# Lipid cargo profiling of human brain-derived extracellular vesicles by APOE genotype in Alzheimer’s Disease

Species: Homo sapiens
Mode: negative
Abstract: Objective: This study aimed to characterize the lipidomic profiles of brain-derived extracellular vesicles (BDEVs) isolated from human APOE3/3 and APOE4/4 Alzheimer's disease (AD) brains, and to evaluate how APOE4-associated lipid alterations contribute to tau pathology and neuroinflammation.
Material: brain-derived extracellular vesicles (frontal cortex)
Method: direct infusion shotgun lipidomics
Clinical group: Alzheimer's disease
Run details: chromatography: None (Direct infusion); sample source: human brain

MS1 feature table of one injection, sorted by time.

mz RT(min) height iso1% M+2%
746.513 0.40 6.2e4 - -
729.528 0.40 6.1e4 - -
793.560 0.40 6.0e4 - -
835.648 0.40 5.4e4 - -
846.623 0.41 8.7e4 - -
722.514 0.41 8.0e4 - -
657.580 0.41 7.4e4 - -
642.947 0.41 7.0e4 - -
731.489 0.41 6.5e4 - -
597.430 0.41 5.4e4 - -
744.483 0.41 4.9e4 - -
636.389 0.41 4.6e4 - -
796.600 0.42 7.6e4 - -
648.353 0.42 6.0e4 - -
870.625 0.42 5.8e4 - -
644.503 0.42 5.7e4 - -
761.554 0.42 5.7e4 - -
805.544 0.43 7.2e4 - -
601.324 0.43 6.3e4 - -
778.561 0.43 6.3e4 - -
578.276 0.44 7.8e4 - -
872.641 0.44 6.4e4 - -
560.300 0.44 4.6e4 - -
868.536 0.44 6.3e4 - -
715.005 0.44 5.3e4 - -
662.369 0.44 3.9e4 - -
641.351 0.45 5.7e4 - -
580.363 0.46 4.0e4 - -
809.533 0.47 5.6e4 - -
659.948 0.47 5.5e4 - -
779.521 0.47 4.9e4 - -
819.492 0.47 4.9e4 - -
606.379 0.49 4.4e4 - -
992.924 0.51 5.8e4 - -
810.544 0.51 7.4e4 - -
715.005 0.51 6.3e4 - -
601.461 0.51 4.5e4 - -
896.567 0.52 5.7e4 - -
642.947 0.53 5.3e4 - -
882.514 0.54 9.5e4 - -
781.538 0.54 9.0e4 - -
877.655 0.54 8.9e4 - -
723.982 0.54 7.7e4 - -
811.548 0.54 6.4e4 - -
652.384 0.54 6.2e4 - -
594.380 0.54 6.0e4 - -
745.523 0.54 6.0e4 - -
731.488 0.54 5.9e4 - -
876.590 0.54 5.6e4 - -
715.510 0.54 5.2e4 - -
644.503 0.54 5.0e4 - -
808.668 0.54 4.8e4 - -
842.552 0.54 4.8e4 - -
854.556 0.54 4.5e4 - -
696.374 0.54 4.5e4 - -
835.570 0.55 9.5e4 - -
843.632 0.55 8.6e4 - -
769.504 0.55 8.3e4 - -
900.526 0.55 8.2e4 - -
827.522 0.55 6.7e4 - -
866.520 0.55 6.1e4 - -
918.543 0.55 5.9e4 - -
824.524 0.55 5.3e4 - -
556.305 0.56 6.4e4 - -
737.997 0.58 5.3e4 - -
681.525 0.59 7.6e4 - -
818.629 0.59 7.0e4 - -
754.518 0.59 6.7e4 - -
919.675 0.59 5.5e4 - -
891.607 0.59 5.2e4 - -
616.363 0.59 5.1e4 - -
664.348 0.59 5.0e4 - -
815.529 0.59 4.8e4 - -
893.539 0.60 9.2e4 - -
890.687 0.60 8.8e4 - -
799.567 0.60 8.2e4 - -
769.572 0.60 7.6e4 - -
850.667 0.60 7.3e4 - -
725.514 0.60 6.8e4 - -
739.005 0.60 6.7e4 - -
788.583 0.60 6.5e4 - -
781.573 0.60 6.2e4 - -
851.659 0.60 5.8e4 - -
588.331 0.60 5.5e4 - -
886.512 0.60 5.2e4 - -
792.939 0.60 4.8e4 - -
823.566 0.61 9.1e4 - -
728.013 0.61 9.0e4 - -
968.946 0.61 5.8e4 - -
678.436 0.61 5.1e4 - -
657.505 0.61 4.7e4 - -
896.493 0.61 4.5e4 - -
845.612 0.61 4.2e4 - -
870.625 0.62 6.3e4 - -
804.569 0.62 5.3e4 - -
654.561 0.63 6.5e4 - -
641.351 0.63 5.8e4 - -
742.941 0.63 5.7e4 - -
558.315 0.63 5.6e4 - -
876.938 0.64 5.1e4 - -
828.540 0.64 7.1e4 - -
727.493 0.64 6.5e4 - -
711.480 0.64 6.0e4 - -
807.538 0.64 6.0e4 - -
560.300 0.64 4.9e4 - -
868.608 0.64 4.9e4 - -
778.560 0.64 4.8e4 - -
742.499 0.65 9.2e4 - -
810.544 0.65 7.8e4 - -
779.522 0.65 6.4e4 - -
858.550 0.65 5.5e4 - -
856.500 0.65 5.1e4 - -
842.935 0.66 4.8e4 - -
847.628 0.67 8.2e4 - -
721.504 0.67 7.1e4 - -
778.540 0.67 6.7e4 - -
592.950 0.67 6.0e4 - -
621.445 0.67 5.1e4 - -
943.806 0.67 5.1e4 - -
608.322 0.67 4.9e4 - -
916.523 0.67 4.7e4 - -
891.672 0.68 6.8e4 - -
668.379 0.68 5.3e4 - -
809.533 0.68 5.2e4 - -
749.513 0.68 3.6e4 - -
692.415 0.69 4.4e4 - -
564.295 0.71 5.3e4 - -
664.348 0.71 4.2e4 - -
588.332 0.71 3.8e4 - -
701.997 0.71 5.5e4 - -
628.563 0.71 5.0e4 - -
754.518 0.73 6.2e4 - -
833.649 0.73 5.6e4 - -
842.552 0.73 5.1e4 - -
611.097 0.73 3.8e4 - -
799.553 0.74 4.0e4 - -
829.580 0.75 4.9e4 - -
891.606 0.75 4.7e4 - -
648.353 0.76 5.6e4 - -
620.944 0.76 5.2e4 - -
742.941 0.76 4.4e4 - -
769.519 0.77 7.5e4 - -
772.518 0.77 7.0e4 - -
850.525 0.77 6.9e4 - -
715.005 0.77 6.3e4 - -
616.363 0.77 5.7e4 - -
594.964 0.77 4.6e4 - -
788.508 0.77 4.3e4 - -
754.518 0.79 7.6e4 - -
764.538 0.79 6.8e4 - -
804.518 0.79 6.3e4 - -
745.523 0.79 6.3e4 - -
753.506 0.79 5.3e4 - -
781.574 0.80 6.3e4 - -
739.005 0.80 6.3e4 - -
560.300 0.80 6.2e4 - -
826.679 0.80 5.1e4 - -
784.515 0.81 9.1e4 - -
917.542 0.81 7.6e4 - -
659.948 0.81 7.5e4 - -
788.583 0.81 5.6e4 - -
608.321 0.81 4.8e4 - -
762.507 0.81 4.6e4 - -
856.645 0.81 4.4e4 - -
751.529 0.82 9.4e4 - -
634.337 0.82 8.1e4 - -
872.641 0.82 6.5e4 - -
877.656 0.82 6.4e4 - -
814.598 0.82 5.8e4 - -
845.612 0.82 5.3e4 - -
723.498 0.83 8.9e4 - -
557.321 0.83 4.7e4 - -
866.660 0.84 9.5e4 - -
798.566 0.85 9.9e4 74 -
853.510 0.85 9.9e4 - -
810.544 0.85 8.2e4 79 -
631.509 0.85 7.5e4 - -
756.556 0.85 7.5e4 - -
890.603 0.85 7.2e4 - -
886.655 0.85 7.0e4 - -
860.597 0.85 7.0e4 - -
874.583 0.85 6.9e4 - -
856.499 0.85 6.8e4 - -
600.533 0.85 6.5e4 - -
805.504 0.85 6.4e4 - -
670.592 0.85 6.2e4 - -
818.629 0.85 6.1e4 - -
881.521 0.85 6.0e4 - -
838.597 0.85 5.9e4 - -
743.488 0.85 5.8e4 - -
715.005 0.85 5.3e4 - -
821.518 0.85 8.6e4 - -
793.559 0.85 8.5e4 - -
556.305 0.85 8.2e4 - -
773.554 0.85 8.2e4 - -
890.670 0.85 8.0e4 79 -
714.302 0.85 7.8e4 - -
835.648 0.85 7.1e4 - -
731.489 0.85 7.1e4 - -
807.503 0.85 6.9e4 - -
